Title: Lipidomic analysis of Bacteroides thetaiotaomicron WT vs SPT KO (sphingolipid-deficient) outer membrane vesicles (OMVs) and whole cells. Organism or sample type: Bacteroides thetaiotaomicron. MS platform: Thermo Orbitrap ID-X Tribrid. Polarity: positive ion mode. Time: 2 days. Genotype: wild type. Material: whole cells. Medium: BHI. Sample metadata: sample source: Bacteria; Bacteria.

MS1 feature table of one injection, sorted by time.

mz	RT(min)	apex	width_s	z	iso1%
224.128	0.34	1.4e5	6	-	-
246.206	0.37	1.4e5	6	1	16
290.177	0.37	5.3e4	2	-	-
260.222	0.38	5.5e4	6	-	-
278.233	0.40	7.9e4	6	-	-
453.238	0.42	9.4e4	2	-	-
272.197	0.42	5.3e4	1	-	-
247.178	0.43	3.5e5	2	-	-
347.211	0.43	2.1e5	2	-	-
379.238	0.44	1.1e5	3	-	-
206.894	0.45	3.5e5	1	-	-
365.106	0.45	3.1e5	2	-	-
894.363	0.45	1.7e5	3	-	-
778.596	0.46	3.2e5	2	-	-
781.554	0.46	3.1e5	1	-	-
785.548	0.46	3.1e5	1	-	-
856.376	0.46	2.9e5	1	-	-
844.396	0.46	2.8e5	1	-	-
914.335	0.46	2.8e5	2	-	-
436.688	0.46	2.7e5	1	-	-
858.373	0.46	2.7e5	1	-	-
797.456	0.46	2.6e5	1	-	-
789.468	0.46	2.5e5	1	-	-
783.479	0.46	2.4e5	1	-	-
778.524	0.46	2.4e5	1	-	-
836.408	0.46	2.3e5	1	-	-
792.500	0.46	2.2e5	1	-	-
854.379	0.46	2.0e5	1	-	-
912.337	0.46	1.9e5	1	-	-
790.431	0.46	1.9e5	1	-	-
918.328	0.46	1.8e5	1	-	-
456.720	0.46	1.8e5	2	-	-
514.679	0.46	1.7e5	2	-	-
386.715	0.46	1.6e5	1	-	-
816.388	0.46	1.5e5	1	-	-
510.621	0.46	1.5e5	1	-	-
574.635	0.46	1.5e5	1	-	-
398.762	0.46	1.5e5	2	-	-
632.593	0.46	1.4e5	1	-	-
516.676	0.46	1.4e5	1	-	-
